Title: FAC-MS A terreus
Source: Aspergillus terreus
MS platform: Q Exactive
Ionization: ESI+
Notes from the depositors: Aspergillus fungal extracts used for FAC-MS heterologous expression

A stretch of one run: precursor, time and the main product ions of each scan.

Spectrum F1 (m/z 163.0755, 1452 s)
163.0755 67, 145.0649 8, 107.0707 13, 105.0340 100, 100.0249 8, 89.0603 52, 83.0863 9, 82.0145 4, 57.0708 25, 55.0551 6

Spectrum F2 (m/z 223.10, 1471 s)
207.1117 2, 195.0879 1, 177.0547 14, 159.9692 2, 150.0268 5, 149.0235 100, 141.9587 7, 113.9641 6, 103.0759 4, 59.0500 6

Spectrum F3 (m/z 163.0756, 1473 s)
163.0755 66, 145.0649 9, 107.0707 11, 105.0340 100, 100.0249 12, 89.0603 57, 83.0862 8, 82.0145 6, 57.0708 22, 55.0551 9

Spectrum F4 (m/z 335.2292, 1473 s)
258.1450 25, 230.1500 6, 227.1226 6, 226.1187 100, 199.1282 2, 198.1239 28, 183.1130 11, 182.1290 5, 155.1178 2, 149.0234 3

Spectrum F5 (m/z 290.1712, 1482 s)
258.1451 6, 230.1501 6, 227.1216 5, 226.1187 100, 213.1234 5, 198.1239 53, 183.1130 37, 182.1289 5, 169.0861 6, 155.1180 6

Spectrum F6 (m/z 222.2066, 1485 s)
207.1117 1, 178.1229 1, 177.0548 14, 149.0235 100, 103.0759 3, 59.0500 5

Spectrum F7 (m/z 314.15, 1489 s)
150.0269 8, 149.0235 43, 92.0582 15, 91.0549 100

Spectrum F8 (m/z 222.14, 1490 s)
178.1229 2, 177.0548 14, 151.0391 1, 149.0236 100, 149.0034 1, 139.9635 1, 103.0759 3, 88.0763 1, 87.0447 1, 59.0500 6

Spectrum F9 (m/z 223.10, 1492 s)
178.0581 1, 177.0547 13, 159.9692 2, 151.0390 1, 150.0267 5, 149.0234 100, 141.9587 7, 113.9640 6, 103.0758 3, 59.0500 5

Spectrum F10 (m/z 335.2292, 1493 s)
259.1486 2, 258.1449 26, 230.1500 6, 227.1224 6, 226.1186 100, 198.1238 29, 183.1130 12, 182.1290 5, 155.1178 2, 149.0235 3

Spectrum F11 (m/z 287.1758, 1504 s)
287.1758 32, 269.1653 12, 245.1373 8, 244.1335 100, 177.0677 9, 125.0001 7, 111.1173 29, 98.9848 8, 69.0707 24, 63.0005 6

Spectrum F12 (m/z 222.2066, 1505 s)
178.1228 1, 177.0549 15, 149.0235 100, 103.0759 3, 59.0500 6

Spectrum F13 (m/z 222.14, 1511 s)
178.1228 2, 177.0547 15, 149.0234 100, 119.0495 1, 103.0758 3, 101.0602 1, 87.0446 1, 59.0500 6, 58.0660 1

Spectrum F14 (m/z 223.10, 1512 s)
177.0548 14, 159.9692 1, 150.0268 5, 149.0235 100, 141.9588 6, 113.9641 5, 103.0759 2, 59.0500 4

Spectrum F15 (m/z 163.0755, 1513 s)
163.0755 64, 145.0649 9, 107.0707 10, 106.0373 5, 105.0340 100, 100.0249 9, 89.0603 55, 83.0862 11, 57.0708 23, 55.0551 7

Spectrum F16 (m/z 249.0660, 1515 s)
249.0661 100, 176.1200 4, 162.0551 3, 161.0963 50, 160.1248 7, 150.0677 10, 133.1014 3, 118.0781 11, 97.0655 3, 59.0500 2

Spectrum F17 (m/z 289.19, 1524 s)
289.1913 27, 258.1451 8, 233.1370 10, 232.1335 100, 230.1502 6, 226.1189 24, 214.1230 6, 213.1235 7, 198.1240 43, 160.0759 15

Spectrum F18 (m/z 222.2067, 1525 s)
178.1228 1, 177.0548 14, 149.0235 100, 119.0495 1, 103.0759 2, 88.0763 1, 59.0500 5

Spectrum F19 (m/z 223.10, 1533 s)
177.0547 13, 159.9691 1, 150.0267 5, 149.0234 100, 141.9587 5, 113.9640 4, 103.0758 2, 59.0500 4

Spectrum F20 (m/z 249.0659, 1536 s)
249.0659 100, 176.1197 4, 162.0551 3, 161.0962 40, 160.1248 6, 150.0677 9, 133.1013 2, 118.0780 10, 79.0549 2, 59.0500 2

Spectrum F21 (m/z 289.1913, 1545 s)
289.1914 27, 233.1368 9, 232.1335 100, 226.1186 5, 214.1228 5, 202.1226 6, 198.1242 7, 169.0862 7, 160.0759 15, 121.0287 3

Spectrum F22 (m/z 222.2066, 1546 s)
178.1226 1, 177.0548 15, 149.0235 100, 103.0759 1, 88.0763 1, 59.0500 5

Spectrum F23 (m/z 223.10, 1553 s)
177.0548 14, 159.9693 1, 150.0268 4, 149.0235 100, 141.9588 6, 113.9641 4, 103.0759 2, 59.0500 4

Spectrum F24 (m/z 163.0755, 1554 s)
163.0755 65, 145.0649 9, 107.0708 11, 106.0374 5, 105.0340 100, 100.0249 9, 89.0603 55, 83.0862 10, 57.0708 24, 55.0551 8

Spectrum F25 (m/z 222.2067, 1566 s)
178.1228 1, 177.0548 15, 149.0235 100, 103.0759 1, 59.0500 4

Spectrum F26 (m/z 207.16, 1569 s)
189.0911 11, 166.0864 10, 143.9970 12, 135.0443 10, 125.9865 35, 120.0811 30, 102.9708 19, 84.9604 62, 73.0656 100, 59.0500 11

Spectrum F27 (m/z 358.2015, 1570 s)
213.1853 5, 199.1808 7, 149.0235 87, 115.0394 42, 100.0762 5, 92.0582 4, 91.0549 100, 89.0603 5, 87.0447 37, 86.0971 16

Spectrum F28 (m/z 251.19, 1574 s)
177.0549 10, 152.0470 6, 150.0269 6, 149.0236 100, 120.0573 6, 105.0341 4, 98.9848 4, 74.0972 3, 73.0656 12, 59.0500 43

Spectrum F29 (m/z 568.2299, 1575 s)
328.1375 11, 327.1339 100, 266.0928 3, 225.0662 41, 210.0763 1, 59.0501 3

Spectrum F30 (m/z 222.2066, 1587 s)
178.1226 1, 177.0547 14, 149.0234 100, 119.0494 1, 103.0758 2, 59.0500 5

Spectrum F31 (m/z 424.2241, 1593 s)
368.1690 6, 367.1652 37, 302.1935 3, 301.1913 8, 258.1485 2, 245.1370 11, 244.1335 100, 213.1146 2, 190.0864 18, 124.0396 23

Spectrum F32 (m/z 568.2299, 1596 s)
568.2297 1, 328.1368 10, 327.1335 100, 226.0694 3, 225.0659 37, 210.0765 3, 59.0500 2

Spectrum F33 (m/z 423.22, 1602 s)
367.1647 36, 302.1948 2, 301.1909 23, 300.1833 2, 287.1754 3, 258.1489 6, 244.1332 100, 204.1020 2, 190.0863 17, 124.0395 21

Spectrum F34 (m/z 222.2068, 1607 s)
178.1229 1, 177.0550 14, 149.0237 100, 103.0760 1, 88.0764 1, 59.0501 4

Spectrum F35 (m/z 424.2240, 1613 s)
368.1683 6, 367.1649 35, 302.1947 2, 301.1911 6, 258.1490 2, 245.1368 12, 244.1333 100, 204.1022 2, 190.0863 19, 124.0396 22

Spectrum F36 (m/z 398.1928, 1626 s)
262.1762 19, 249.0659 12, 231.1538 6, 230.1499 100, 213.1234 17, 198.1238 37, 159.0765 5, 137.0234 21, 105.0339 40, 72.0815 12

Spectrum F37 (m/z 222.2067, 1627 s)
177.0548 14, 149.0235 100, 119.0495 1, 103.0759 2, 88.0764 1, 59.0500 5

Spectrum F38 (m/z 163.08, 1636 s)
145.0650 11, 107.0708 16, 106.0374 5, 105.0340 100, 100.0250 9, 89.0604 69, 83.0863 12, 82.0145 5, 57.0708 30, 55.0552 10

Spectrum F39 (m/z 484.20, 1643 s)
428.1535 1, 301.1911 21, 300.1833 3, 287.1755 1, 258.1490 13, 244.1333 100, 230.1177 6, 167.0162 3, 98.0970 2

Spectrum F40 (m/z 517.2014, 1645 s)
485.2065 3, 484.2035 16, 302.1949 11, 301.1910 100, 300.1833 51, 287.1754 17, 272.1518 4, 258.1489 9, 244.1332 6, 243.1250 4

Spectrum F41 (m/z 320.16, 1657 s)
303.0765 9, 285.1472 9, 285.1239 7, 284.1395 17, 249.0661 7, 241.1338 8, 231.0965 7, 230.0926 100, 214.1228 73, 169.0762 18

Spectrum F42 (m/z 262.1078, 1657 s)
226.0866 6, 216.1020 3, 198.0916 11, 190.0501 11, 186.0552 30, 184.0760 19, 173.0430 5, 172.0395 100, 170.0966 4, 169.0862 3

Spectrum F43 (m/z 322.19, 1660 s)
305.1114 3, 304.1082 20, 275.0818 4, 250.0699 4, 249.0662 28, 231.0962 3, 157.0498 19, 149.0236 3, 74.0608 100, 56.0504 17

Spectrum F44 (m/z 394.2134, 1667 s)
338.1581 5, 337.1547 36, 215.1265 9, 214.1229 100, 160.0759 14, 150.0269 4, 149.0237 4, 128.0709 5, 124.0396 18, 70.0660 8

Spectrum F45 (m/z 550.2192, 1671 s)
310.1268 2, 309.1234 18, 242.1025 3, 226.0695 7, 225.0660 100, 211.0796 2, 210.0763 33

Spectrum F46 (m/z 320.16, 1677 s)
285.1470 7, 284.1395 16, 249.0660 11, 241.1336 8, 231.0963 7, 230.0926 100, 215.1263 7, 214.1228 69, 196.1122 6, 169.0762 17

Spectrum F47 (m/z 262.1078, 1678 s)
226.0865 6, 216.1022 4, 198.0916 10, 190.0502 11, 186.0552 10, 184.0760 14, 173.0429 6, 172.0395 100, 170.0966 3, 158.0603 3

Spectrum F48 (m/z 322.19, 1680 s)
305.1116 3, 304.1082 20, 275.0818 4, 250.0697 3, 249.0662 28, 157.0498 12, 149.0235 2, 75.0642 2, 74.0608 100, 56.0504 16

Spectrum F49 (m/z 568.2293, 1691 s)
568.2314 2, 328.1371 13, 327.1337 100, 226.0692 4, 225.0660 46, 213.1236 8, 210.0762 4, 208.0970 2, 86.0971 5, 70.0659 3

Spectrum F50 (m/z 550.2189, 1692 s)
310.1269 2, 309.1236 20, 242.1026 2, 226.0696 8, 225.0660 100, 211.0798 2, 210.0763 31, 106.0292 1

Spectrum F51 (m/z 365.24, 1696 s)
347.1275 2, 288.1556 6, 257.1333 6, 256.1293 100, 224.1031 21, 213.1235 4, 121.0287 6, 116.0709 4, 98.0606 13, 88.0763 3

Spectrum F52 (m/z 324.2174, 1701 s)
279.0961 29, 278.0926 40, 249.0663 4, 196.1121 11, 150.0267 6, 149.0235 100, 109.1016 4, 97.0653 5, 95.0861 5, 57.0708 8

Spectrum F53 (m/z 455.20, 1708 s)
272.1844 3, 271.1808 20, 244.1336 12, 228.1387 4, 215.1265 9, 214.1229 100, 200.1072 14, 185.0271 5, 167.0164 5, 98.0970 4

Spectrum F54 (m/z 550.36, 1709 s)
310.1270 3, 309.1234 19, 242.1025 3, 226.0694 10, 225.0659 100, 211.0797 2, 210.0762 30

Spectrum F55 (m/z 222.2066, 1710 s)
205.0862 3, 204.1022 2, 177.0548 14, 163.0391 6, 161.0963 2, 151.0391 3, 149.0235 100, 119.0495 4, 105.0704 2, 59.0500 4

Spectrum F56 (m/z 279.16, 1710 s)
250.0695 5, 249.0661 10, 158.0530 1, 157.0498 1, 150.0268 4, 149.0235 100, 57.0708 7

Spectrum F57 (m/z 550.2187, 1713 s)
310.1272 2, 309.1233 20, 242.1024 3, 226.0694 7, 225.0659 100, 211.0797 1, 210.0762 29

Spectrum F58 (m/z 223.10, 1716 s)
223.0966 13, 177.0547 13, 163.0390 5, 151.0390 3, 150.0267 4, 149.0235 100, 141.9588 3, 119.0494 3, 113.9641 3, 59.0500 3

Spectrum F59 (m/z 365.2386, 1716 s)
288.1555 7, 257.1328 7, 256.1292 100, 225.1067 1, 224.1030 23, 213.1234 3, 212.1394 1, 116.0710 4, 98.0605 14

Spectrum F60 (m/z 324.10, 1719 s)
308.0751 12, 307.0715 100, 279.0959 13, 279.0767 10, 278.0926 43, 264.0851 10, 263.0818 97, 235.0869 19, 196.1125 4, 149.0235 25

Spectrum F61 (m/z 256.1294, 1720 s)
256.1294 36, 224.1032 11, 213.1235 4, 210.0916 4, 165.0911 3, 163.0754 8, 159.1122 3, 98.0606 100, 95.0861 3, 55.0551 5

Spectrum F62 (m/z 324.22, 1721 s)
308.0747 18, 307.0714 100, 279.0956 5, 279.0765 10, 278.0926 9, 264.0852 14, 263.0816 94, 235.0867 17, 149.0235 12, 146.0238 4

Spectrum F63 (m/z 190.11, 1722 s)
150.0268 4, 149.0235 65, 144.1021 62, 125.0964 4, 121.9665 3, 105.9635 4, 103.9562 2, 102.0556 3, 97.1018 4, 88.0400 100

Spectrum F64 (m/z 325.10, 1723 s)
308.0748 49, 307.0714 96, 280.0804 4, 279.0765 11, 264.0852 39, 263.0816 100, 236.0903 8, 235.0869 19, 149.0235 14, 146.0237 6

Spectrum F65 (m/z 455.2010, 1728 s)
271.1805 19, 244.1334 11, 228.1384 4, 215.1262 7, 214.1227 100, 200.1071 13, 185.0270 4, 167.0162 6, 98.0970 3, 86.0971 6

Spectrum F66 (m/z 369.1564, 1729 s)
351.2677 2, 324.0980 3, 308.0747 11, 307.0714 100, 279.0765 2, 264.0851 2, 263.0817 23, 249.0660 1, 235.0868 4

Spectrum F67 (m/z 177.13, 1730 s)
177.1275 15, 159.1169 2, 150.0268 1, 149.0235 22, 121.1014 1, 103.0395 2, 101.0966 1, 60.0533 2, 59.0500 100

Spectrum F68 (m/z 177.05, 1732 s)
159.1169 2, 150.0267 1, 149.0234 23, 121.1014 1, 103.0394 2, 101.0965 1, 60.0533 1, 59.0499 100

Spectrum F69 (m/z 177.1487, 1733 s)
159.1169 2, 150.0267 2, 149.0234 24, 121.1014 1, 103.0394 2, 101.0965 1, 60.0533 2, 59.0499 100

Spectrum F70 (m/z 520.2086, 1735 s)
310.1266 3, 309.1234 23, 299.0620 6, 281.0513 3, 226.0697 8, 225.0660 100, 212.0917 5, 180.0657 25, 149.0451 5, 73.0475 3

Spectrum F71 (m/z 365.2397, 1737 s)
288.1557 7, 257.1330 7, 256.1294 100, 242.1138 1, 225.1068 2, 224.1032 22, 213.1236 3, 116.0710 3, 98.0606 14, 88.0763 1

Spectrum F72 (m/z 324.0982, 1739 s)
308.0747 12, 307.0714 100, 279.0765 9, 264.0851 10, 263.0816 92, 248.0580 3, 236.0901 2, 235.0867 18, 234.0789 2, 146.0238 5

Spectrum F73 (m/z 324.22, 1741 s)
308.0747 18, 307.0714 100, 279.0764 11, 264.0851 15, 263.0816 96, 248.0582 3, 236.0901 2, 235.0867 19, 149.0234 2, 146.0237 4

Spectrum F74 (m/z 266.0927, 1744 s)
266.0926 36, 250.0697 7, 249.0660 100, 248.0824 1, 239.0816 5, 225.0662 2, 149.0235 2, 146.0239 3, 120.0448 5, 98.9847 4

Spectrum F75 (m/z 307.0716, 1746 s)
307.0714 22, 279.0766 15, 264.0853 9, 263.0817 100, 248.0582 10, 236.0900 3, 235.0867 29, 234.0788 4, 146.0237 7, 130.0289 3

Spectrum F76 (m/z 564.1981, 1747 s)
324.1056 10, 323.1391 3, 323.1024 100, 226.0694 2, 225.0660 33, 210.0764 7, 99.0446 26, 69.0342 2

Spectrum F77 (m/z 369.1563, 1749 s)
351.2678 1, 324.0979 3, 308.0749 12, 307.0715 100, 279.0767 2, 264.0854 3, 263.0817 23, 249.0660 1, 235.0869 3

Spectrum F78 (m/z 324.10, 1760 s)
308.0748 12, 307.0713 100, 279.0765 11, 264.0850 11, 263.0816 96, 248.0582 3, 236.0904 2, 235.0867 19, 149.0235 19, 146.0238 4

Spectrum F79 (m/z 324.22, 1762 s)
308.0748 18, 307.0714 100, 279.0765 11, 264.0851 13, 263.0817 93, 236.0903 2, 235.0867 20, 149.0235 27, 146.0238 4, 57.0708 3

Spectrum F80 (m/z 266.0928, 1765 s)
266.0927 39, 250.0695 7, 249.0660 100, 248.0824 2, 239.0815 1, 225.0660 2, 120.0447 2, 98.9840 3

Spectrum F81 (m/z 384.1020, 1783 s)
384.1015 73, 366.1237 10, 304.1085 8, 250.0697 21, 249.0660 100, 136.0428 39, 134.0602 7, 106.0373 9, 105.0340 22, 56.0504 98

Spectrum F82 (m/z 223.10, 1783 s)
223.0966 2, 178.0863 12, 177.0547 13, 150.0267 5, 149.0234 100, 146.0601 11, 141.9587 3, 113.9640 3, 103.0758 2, 59.0500 3

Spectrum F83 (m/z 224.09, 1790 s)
179.0897 7, 178.0863 100, 177.0547 7, 150.0267 14, 149.0234 65, 147.0633 5, 146.0601 97, 141.9587 8, 134.0966 5, 113.9640 8

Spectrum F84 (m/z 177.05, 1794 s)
150.0267 1, 149.0234 23, 146.0601 11, 134.0965 2, 119.0732 1, 101.0965 1, 60.0533 1, 59.0499 100

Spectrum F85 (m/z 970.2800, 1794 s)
590.1287 7, 564.1545 7, 418.0674 32, 417.0835 19, 400.0563 10, 375.0794 9, 374.0769 100, 372.0609 4, 358.0827 5, 346.0815 8

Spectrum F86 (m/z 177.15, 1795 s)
150.0267 2, 149.0234 23, 146.0601 19, 134.0965 2, 119.0732 2, 118.0653 1, 60.0533 2, 59.0499 100

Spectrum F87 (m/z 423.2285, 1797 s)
423.2296 2, 367.1736 3, 366.1699 18, 301.1909 2, 286.1633 3, 285.1600 7, 245.1368 10, 244.1333 100, 190.0865 8, 105.0340 2

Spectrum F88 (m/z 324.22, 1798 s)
309.1474 2, 307.0715 5, 293.0754 4, 292.0717 27, 263.0815 6, 250.0697 15, 249.0660 100, 150.0269 3, 149.0235 46, 57.0707 5

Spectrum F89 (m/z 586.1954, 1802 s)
346.1035 12, 345.0998 100, 310.1266 5, 309.1234 43, 225.0660 21, 184.0738 1

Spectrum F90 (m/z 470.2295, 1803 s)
437.2314 23, 317.1857 8, 302.1945 10, 301.1911 100, 300.1833 7, 287.1754 6, 258.1489 13, 244.1331 12, 232.1209 4, 218.1176 4

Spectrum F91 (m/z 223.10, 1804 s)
178.0864 43, 177.0548 14, 150.0267 5, 149.0235 100, 146.0602 38, 141.9588 4, 134.0967 2, 128.0497 2, 113.9640 3, 59.0500 3

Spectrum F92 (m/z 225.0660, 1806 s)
225.0660 80, 179.0897 24, 178.0864 100, 150.0268 16, 149.0235 9, 147.0634 20, 146.0601 98, 134.0966 6, 128.0497 5, 105.0340 7

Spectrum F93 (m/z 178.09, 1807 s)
178.0865 2, 161.0963 6, 150.0269 3, 149.0235 12, 146.0602 22, 134.0966 3, 119.0859 2, 119.0733 3, 60.0533 6, 59.0500 100

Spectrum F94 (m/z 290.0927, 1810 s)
290.0924 35, 250.0695 10, 249.0659 100, 247.0865 2, 169.0971 2, 169.0860 4, 130.0865 12, 128.0708 4, 123.0808 2, 97.0653 3

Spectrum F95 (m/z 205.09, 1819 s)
205.0861 2, 164.0788 18, 163.0754 74, 150.0268 4, 149.0234 100, 128.0308 2, 122.0684 4, 121.0650 28, 87.0446 2, 57.0707 6

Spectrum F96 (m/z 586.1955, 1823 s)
346.1032 9, 345.0996 100, 310.1270 4, 309.1235 46, 225.0660 17

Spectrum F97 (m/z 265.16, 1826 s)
265.1588 16, 250.1353 8, 249.0660 100, 248.0820 38, 238.0977 18, 225.0661 3, 218.1010 4, 177.0911 2, 120.0447 2, 105.0704 5

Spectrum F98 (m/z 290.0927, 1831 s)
290.0924 36, 250.0694 10, 249.0659 100, 247.0867 2, 245.1285 1

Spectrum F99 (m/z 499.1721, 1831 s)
421.1289 82, 349.0704 53, 343.0961 34, 327.1015 36, 303.0653 100, 287.0705 79, 275.0708 52, 259.0754 25, 203.0342 27, 61.0405 56

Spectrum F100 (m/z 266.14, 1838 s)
266.1388 100, 250.0695 8, 249.0660 81, 248.1283 26, 248.0820 66, 239.1011 4, 238.0977 35, 205.0862 9, 120.0447 3, 98.9847 6
